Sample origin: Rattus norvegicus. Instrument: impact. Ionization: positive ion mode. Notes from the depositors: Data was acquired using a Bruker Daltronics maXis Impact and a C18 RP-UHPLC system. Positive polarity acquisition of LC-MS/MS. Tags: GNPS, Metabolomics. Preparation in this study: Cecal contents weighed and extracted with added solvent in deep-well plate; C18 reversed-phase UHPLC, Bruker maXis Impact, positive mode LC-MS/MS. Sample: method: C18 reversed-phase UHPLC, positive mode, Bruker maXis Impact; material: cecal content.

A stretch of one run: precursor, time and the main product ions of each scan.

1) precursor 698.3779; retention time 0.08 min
622.0324	6
528.2414	16
527.2415	43
510.2273	7
509.2275	17
457.1595	24
440.2391	5
440.1545	9
439.1483	20
377.6891	8
377.1908	22
369.0706	8
368.1843	7
319.1142	6
227.1379	37
194.0468	6
158.0640	7
157.0607	100

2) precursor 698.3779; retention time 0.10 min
528.2444	11
527.2383	44
509.2281	21
458.1642	6
457.1595	21
440.2393	5
440.1530	7
439.1511	31
421.1375	5
414.1566	8
387.0859	5
377.6906	7
377.1903	16
369.0628	7
227.1384	36
194.0464	5
158.0644	8
157.0603	100

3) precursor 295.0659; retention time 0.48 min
160.0311	7
159.0269	100
144.0650	7
138.0536	13
137.0454	11

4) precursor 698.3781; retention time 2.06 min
622.0310	11
528.2417	9
527.2409	59
510.2411	9
509.2251	23
458.1584	7
457.1574	29
440.1513	8
439.1506	22
414.1573	7
377.6917	9
377.1850	15
369.0680	14
342.1453	7
245.1553	7
227.1381	48
158.0622	13
157.0608	100

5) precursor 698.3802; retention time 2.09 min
622.0341	12
528.2360	15
527.2418	66
510.2292	8
509.2296	33
458.1681	7
457.1596	31
439.1512	24
414.1509	10
377.1890	18
344.0728	7
342.1525	13
228.1404	9
227.1390	47
203.0516	11
159.0644	10
158.0618	9
157.0591	100

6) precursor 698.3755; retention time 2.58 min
644.0076	8
529.2420	6
528.2443	8
527.2360	50
509.2262	21
458.1540	8
457.1628	33
440.1513	7
439.1475	18
377.6903	14
377.1912	9
369.0734	7
342.6530	11
319.1148	6
227.1383	41
194.0448	8
158.0630	9
157.0603	100

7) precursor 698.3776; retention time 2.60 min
622.0247	6
528.2378	13
527.2380	44
510.2348	7
509.2285	26
458.1633	6
457.1592	35
439.1488	26
414.1588	9
377.6933	8
377.1858	10
369.0746	19
342.1511	5
245.1486	12
227.1382	36
194.0430	6
158.0636	7
157.0600	100

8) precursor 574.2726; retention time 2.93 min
475.2049	10
259.0914	24
217.1178	50
204.0857	14
200.1112	13
200.0567	9
199.1073	100
186.0755	9
183.1021	22
181.0985	39
165.0904	24
140.0725	15
139.0816	11
138.0542	13
126.0547	20
121.0639	15
109.0660	7
92.0706	8

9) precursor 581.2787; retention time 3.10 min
489.2112	10
259.0924	8
232.1357	13
231.1329	100
213.1239	12
204.0879	8
199.1076	11
195.1108	13
186.0775	14
183.1011	9
168.0665	6
165.0927	7
157.0573	5
144.0650	12
139.0750	15
138.0518	6
126.0550	12
121.0636	8

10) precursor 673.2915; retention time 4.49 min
673.2917	100
550.2086	4
549.2072	13
548.2042	24
470.2601	9
469.2563	27
468.2460	5
389.2292	5
345.1762	14
344.1719	82
343.1651	30
311.1806	2
311.1419	3
229.1486	3
215.1424	3
159.0921	3
86.0971	4

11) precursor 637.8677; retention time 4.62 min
425.7136	7
425.3110	7
404.2252	6
344.1801	17
326.2430	37
284.1382	8
263.1371	6
256.1436	8
228.1780	15
227.1749	100
213.1586	11
200.1829	9
199.1800	76
199.1439	11
175.1183	10
171.1489	14
136.0743	18
86.0959	23

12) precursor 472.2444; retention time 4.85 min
469.3073	3
469.2451	4
369.1942	5
351.1847	3
348.1621	7
347.1606	26
345.1815	4
304.1720	7
303.1687	16
181.1034	12
180.1013	100
168.0657	9
156.0773	4
124.0752	5
110.0700	4
86.0959	3

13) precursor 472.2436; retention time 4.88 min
348.1606	6
347.1603	18
304.1729	4
303.1676	14
181.1048	9
180.1013	100
168.0663	10
124.0754	5

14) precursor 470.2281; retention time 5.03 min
468.2960	8
467.2761	9
367.1806	4
347.1493	4
346.1464	27
345.1430	100
345.1064	5
340.2485	4
309.1207	5
185.1354	5
180.1012	8
159.1193	5
157.1046	5
151.1103	4
147.1146	6
139.0501	10
120.0796	6
95.0841	4

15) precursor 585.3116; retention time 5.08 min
527.2399	26
509.2285	16
458.1629	7
457.1607	28
440.1544	7
439.1513	32
414.1557	9
387.0837	11
369.0710	11
344.0789	7
319.1175	22
249.0379	13
231.0294	8
227.1383	21
203.0516	8
194.0453	14
158.0639	7
157.0606	100

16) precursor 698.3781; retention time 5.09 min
528.2419	11
527.2388	43
510.2311	6
509.2287	23
458.1639	7
457.1606	34
440.1520	7
439.1501	35
377.6909	6
377.1896	16
369.0718	10
342.1497	9
319.1180	6
245.1485	5
227.1385	35
194.0448	8
158.0634	7
157.0603	100

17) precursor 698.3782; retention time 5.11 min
528.2425	13
527.2397	45
510.2324	6
509.2287	25
458.1645	6
457.1604	32
440.1533	8
439.1505	36
377.6918	7
377.1894	21
369.0711	9
368.1866	5
342.1497	9
319.1182	7
227.1384	39
194.0449	9
158.0640	7
157.0605	100

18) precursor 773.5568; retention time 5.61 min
389.2284	4
374.2740	7
373.2733	27
356.2673	10
355.2629	37
353.2424	4
348.2592	4
347.2573	16
331.2599	4
330.2503	31
329.2472	100
312.2403	5
311.2345	12
255.2111	19
193.1254	6
163.1488	4
161.1303	4
129.1003	4

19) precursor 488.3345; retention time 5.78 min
488.3345	100
486.3141	6
485.3164	8
485.2852	9
467.2458	6
446.1987	6
437.3095	5
425.2193	13
423.1751	8
405.1749	5
265.1495	5
190.1235	7
162.0907	5
145.1005	5
140.0675	16
121.1011	5
107.0838	7
95.0873	5

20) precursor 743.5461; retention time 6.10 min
359.2882	4
358.2820	22
357.2788	100
352.2562	4
351.2534	14
339.2692	4
335.2532	4
334.2466	16
333.2419	69
316.2346	13
315.2309	60
297.2203	12
275.1992	3
273.2198	4
221.1531	5
175.1478	3
161.1317	7
147.1157	4

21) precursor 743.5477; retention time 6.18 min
373.2712	6
358.2827	18
357.2786	80
351.2536	15
351.2152	4
335.2458	4
334.2467	21
333.2426	100
317.2378	3
316.2342	22
315.2318	88
297.2205	24
287.2383	4
273.2249	5
243.2072	4
221.1546	4
175.1475	4
147.1166	6

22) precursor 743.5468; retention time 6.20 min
373.2767	4
358.2822	33
357.2796	100
351.2552	19
334.2449	23
333.2422	91
316.2347	19
315.2320	83
298.2216	4
297.2203	16
273.2224	5
255.2103	5
247.1677	4
221.1502	4
175.1493	4
161.1312	7
147.1146	5
135.1156	5

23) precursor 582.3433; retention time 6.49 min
563.3306	7
561.3090	7
355.2672	9
337.2545	4
208.0596	5
193.0664	5
192.0653	45
190.0506	4
175.0564	6
174.0538	64
162.0548	12
147.0616	10
146.0599	100

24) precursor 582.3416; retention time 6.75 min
561.3125	9
533.3160	6
515.3021	10
497.2919	9
467.2678	5
449.2539	10
357.2791	9
356.2709	8
355.2631	59
319.2260	7
245.1476	4
193.0669	11
192.0654	74
175.0585	5
174.0541	55
147.1137	5
147.0616	11
146.0598	100

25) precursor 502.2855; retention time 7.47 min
453.2794	5
452.2757	27
451.2724	100
451.2085	3
435.2644	5
434.2654	11
433.2632	47
416.2525	6
415.2500	16
397.2386	5

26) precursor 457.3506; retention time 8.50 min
457.3506	100
205.1221	6
165.0903	28
149.0935	5

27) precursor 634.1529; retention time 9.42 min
634.1487	77
373.0961	21
361.0247	25
360.0302	21
359.0643	21
358.0692	100
357.0655	81
356.0708	47
355.0686	31
302.0537	22
301.0580	49
300.0641	30
299.0602	23
287.0072	32
285.0082	32
225.0619	38
224.0605	41
223.0624	40

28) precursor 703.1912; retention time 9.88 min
679.4577	15
505.3304	17
447.2921	17
429.0874	28
409.2663	14
371.1010	41
360.0285	15
359.0286	48
357.0672	27
356.0709	42
355.0695	100
300.0626	14
299.0615	50
285.0092	28
223.0609	36
175.1329	17
167.0562	16
117.0896	19

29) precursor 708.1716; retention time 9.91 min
708.1746	27
706.4874	100
706.1531	83
679.4595	7
621.4163	6
563.3779	7
467.3098	6
438.2856	8
389.2507	7
373.1037	6
361.0261	7
358.0710	7
357.0690	12
301.0582	10
299.0624	5
225.0576	6
223.0641	6
117.0905	6

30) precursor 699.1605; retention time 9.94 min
679.4605	18
563.3736	20
505.3361	20
467.3073	17
447.2884	22
438.2876	18
429.0901	32
389.2504	21
371.1013	31
359.0284	46
356.0711	19
355.0696	100
299.0619	60
285.0111	19
225.0424	24
223.0629	44
175.1323	25
117.0902	28

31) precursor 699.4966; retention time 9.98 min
679.4652	25
621.4166	25
563.3784	40
505.3354	37
447.2908	40
438.2906	20
409.2693	20
389.2505	24
371.0988	28
359.0266	44
355.0687	100
299.0617	38
285.0100	38
233.1753	20
225.0446	23
223.0620	36
175.1318	36
117.0891	44

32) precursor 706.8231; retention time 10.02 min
706.8212	100
679.4610	22
621.4169	15
525.3536	13
505.3368	11
496.8332	11
496.3311	17
467.3079	21
447.2908	22
438.7914	11
438.2882	21
409.7686	11
409.2675	23
389.2492	15
380.2470	19
175.1317	10
157.1216	14
117.0900	16

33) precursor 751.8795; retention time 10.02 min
737.5148	45
680.4638	32
679.4673	32
569.3740	37
505.3436	33
482.3170	43
477.3035	44
453.2908	39
419.2683	57
389.2490	35
284.8185	29
233.1736	54
190.9080	29
175.1294	70
157.1219	41
117.0891	100
115.0754	43
108.0850	49

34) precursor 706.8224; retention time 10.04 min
706.8192	100
679.4561	18
621.4164	11
563.3741	19
554.3750	10
505.3345	17
496.3300	20
467.3069	26
447.2922	26
438.2888	14
409.7729	10
409.2660	23
389.2520	16
380.2480	19
313.1967	11
175.1333	16
117.0905	16
87.0438	11

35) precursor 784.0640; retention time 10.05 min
781.5231	64
781.1862	57
780.8468	50
622.4175	44
563.3759	59
505.3356	81
447.2979	81
389.2502	97
371.2396	43
284.8116	51
233.1740	52
190.9006	43
186.1220	70
175.1340	100
157.1210	90
117.0893	96
108.0865	57
87.0436	48

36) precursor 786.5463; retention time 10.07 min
786.5436	100
784.8780	15
784.5428	19
784.2027	22
737.5114	6
679.4578	6
621.4299	10
563.3807	6
505.3366	10
447.2957	10
389.2535	10
331.2118	4
233.1737	5
186.1235	8
175.1304	6
157.1029	7
117.0906	10
99.0788	6

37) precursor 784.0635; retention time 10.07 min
781.1877	32
738.4992	36
737.5007	52
621.4252	47
563.3756	65
497.3222	34
447.2916	100
410.2524	31
389.2534	69
284.8126	37
233.1722	55
186.1201	32
175.1313	51
157.1227	65
157.1040	32
117.0909	81
115.0766	50
99.0795	65

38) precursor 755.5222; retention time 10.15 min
755.5196	100
737.5001	12
709.4860	10
525.8501	13
511.3393	11
467.3072	11
453.2961	10
447.2929	16
438.2869	11
409.2641	12
395.2554	12
389.2477	11
233.1740	12
186.1260	15
175.1317	23
157.1216	13
117.0902	28
87.0440	21

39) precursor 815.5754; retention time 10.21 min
815.5665	100
795.5428	8
679.4663	10
664.4535	7
621.4147	11
563.3785	10
505.3295	9
448.2928	6
447.2919	15
389.2508	12
233.1739	14
215.1466	8
186.1228	10
175.1335	26
157.1222	21
117.0902	20
115.0750	6
99.0795	12

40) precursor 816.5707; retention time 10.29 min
816.5691	100
815.0626	19
795.5386	18
737.5015	21
679.4522	20
621.4202	25
577.3834	23
563.3738	24
505.3354	23
447.2946	29
389.2510	26
233.1725	27
175.1335	33
157.1213	23
117.0901	27
115.0753	19
99.0798	23
87.0438	16

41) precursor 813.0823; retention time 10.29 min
795.5519	65
755.5131	38
755.1991	72
754.8536	74
737.5042	55
621.4212	57
563.3782	70
505.3369	46
447.2921	37
389.2574	39
273.1918	43
233.1747	86
186.1228	78
175.1330	98
157.1217	58
117.0903	100
115.0754	39
99.0801	52

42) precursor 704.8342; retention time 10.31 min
702.7941	45
679.4604	64
621.4179	95
563.3738	60
554.3753	47
506.3296	43
505.3332	79
467.8121	54
467.3086	58
447.2947	47
438.2890	100
409.7728	42
409.2665	69
389.2498	96
380.2462	39
233.1734	50
175.1318	53
117.0912	67

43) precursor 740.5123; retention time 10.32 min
740.5083	100
738.5037	20
737.5046	33
665.4434	10
621.4142	9
576.3912	9
563.3738	13
549.3655	8
489.3190	9
467.3110	8
460.3013	8
431.2784	10
375.2359	7
373.2424	9
175.1314	7
157.1239	7
117.0902	22
115.0745	9

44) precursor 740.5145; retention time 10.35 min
740.5117	100
738.5044	9
737.5010	16
679.4592	8
621.4215	11
547.3669	8
491.3229	9
467.3095	11
460.7991	7
438.2881	9
409.2691	8
380.2477	8
233.1738	13
215.1429	7
157.1232	8
117.0889	9
99.0791	8
87.0437	10

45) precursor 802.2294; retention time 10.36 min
758.7523	24
739.4835	25
679.4643	33
563.3738	25
505.3401	27
475.3139	33
467.3042	24
449.2705	28
448.2968	25
447.2925	45
439.7817	29
439.2852	35
409.2657	33
233.1726	39
175.1300	42
157.1182	35
117.0902	100
108.0839	29

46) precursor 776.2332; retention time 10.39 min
430.0919	10
429.0893	26
373.0938	10
372.1031	12
371.1011	37
360.0285	16
359.0267	38
357.0670	25
356.0710	37
355.0695	100
300.0625	16
299.0624	58
297.0818	10
285.0094	20
281.0527	10
225.0430	13
224.0638	10
223.0629	35

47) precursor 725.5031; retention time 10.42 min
725.4984	100
679.4582	13
621.4214	10
563.3730	16
505.3343	12
496.8330	11
496.3298	10
467.3094	14
447.2937	15
438.2894	15
313.1997	10
233.1726	13
215.1442	12
186.1257	10
175.1312	16
157.1214	12
117.0903	18
115.0759	9

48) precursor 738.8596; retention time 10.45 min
736.4911	72
549.3620	54
505.3362	45
496.8282	45
491.3158	59
489.3223	44
467.3100	56
447.2914	62
438.2930	75
433.2745	50
431.2811	79
389.2501	48
380.2454	54
233.1761	45
175.1299	96
157.1214	48
117.0899	100
108.0858	52

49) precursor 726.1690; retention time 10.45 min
726.1690	100
679.4609	13
621.4155	24
563.3724	11
525.3551	16
505.3376	14
496.3344	12
467.3112	17
447.2899	19
438.2930	17
409.2678	16
389.2515	21
380.2454	12
175.1308	19
157.1209	11
117.0902	24
115.0732	11
99.0785	11

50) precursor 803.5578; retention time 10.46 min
803.5500	100
797.5110	9
795.5460	13
679.4621	9
637.4172	9
584.3943	11
563.3692	12
505.3321	9
497.3182	9
496.3349	10
447.2920	10
391.2305	11
381.2321	11
371.2390	10
175.1330	20
117.0901	20
115.0760	10
99.0817	9

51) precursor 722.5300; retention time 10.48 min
680.4662	46
679.4565	46
621.4203	56
563.3763	48
525.3553	52
505.3362	100
496.3295	70
467.3105	47
447.2916	90
438.7929	70
438.2852	68
409.2636	52
389.2518	73
380.2454	66
233.1745	59
175.1317	88
117.0897	91
115.0742	60

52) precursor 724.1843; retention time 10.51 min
679.4620	60
621.4185	51
563.3735	81
505.3358	99
496.8316	46
496.3266	49
467.8108	48
467.3104	67
447.2952	79
438.2910	72
409.2644	42
389.2515	61
380.2479	51
233.1752	41
175.1314	86
117.0910	100
115.0740	53
99.0816	59

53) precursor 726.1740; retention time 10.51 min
726.1671	100
679.4670	16
621.4174	19
563.3745	18
554.3713	13
525.3500	22
505.3291	14
496.3306	19
467.3067	19
447.2921	14
438.2894	35
409.2693	24
389.2508	18
351.2278	14
313.1987	15
175.1311	18
157.1186	20
117.0903	22

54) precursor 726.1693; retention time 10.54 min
726.1685	100
679.4646	22
621.4195	12
563.3743	19
525.3530	13
505.3343	18
496.3320	13
467.3093	21
447.2934	15
438.2875	15
409.2655	17
389.2501	15
380.2466	15
351.2219	9
186.1256	9
175.1326	14
117.0908	19
99.0791	10

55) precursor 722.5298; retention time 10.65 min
680.4650	54
679.4605	88
621.4218	80
563.3771	90
554.3724	52
525.8522	49
505.3351	76
496.3278	66
467.3088	89
447.2933	81
438.7902	58
438.2911	94
409.2680	74
389.2522	71
380.2457	72
371.2383	50
175.1327	81
117.0905	100

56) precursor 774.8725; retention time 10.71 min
774.8693	100
767.5118	11
726.1688	11
725.8283	22
725.4864	14
717.1503	10
467.3076	10
453.2956	22
438.2897	12
424.2703	11
419.2602	10
389.2501	10
175.1354	17
117.0909	18
115.0749	11
108.0859	10
99.0796	10
87.0442	11

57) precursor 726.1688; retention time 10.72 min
726.1681	100
679.4598	14
621.4151	14
563.3765	13
525.3460	9
505.3333	15
496.3324	14
467.8087	10
467.3117	17
447.2958	22
438.7913	10
438.2900	19
409.7684	9
409.2680	17
389.2495	14
380.2482	12
175.1317	10
117.0892	11

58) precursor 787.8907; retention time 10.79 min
786.0234	69
785.5223	79
731.8215	53
731.5021	94
620.9146	50
563.3755	97
562.3627	49
533.3509	50
505.3268	53
409.2667	52
405.2390	55
389.2508	75
284.8108	50
190.9023	73
175.1332	59
157.1213	53
117.0900	100
115.0751	88

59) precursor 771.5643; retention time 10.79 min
767.5108	48
737.4988	61
716.8179	51
621.4167	58
598.4003	64
569.3855	48
511.3349	50
467.3092	54
453.2953	59
438.2852	70
395.2500	51
389.2499	47
233.1754	51
175.1308	72
157.1039	59
137.1044	48
117.0900	100
108.0827	52

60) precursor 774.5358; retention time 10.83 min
774.5333	100
725.8378	7
725.5022	8
717.1434	7
679.4634	7
540.3525	8
511.3388	11
496.3330	6
482.3141	6
467.8140	8
467.3132	6
453.2911	8
424.2723	10
419.2618	6
175.1342	9
157.1051	5
117.0885	15
115.0747	8
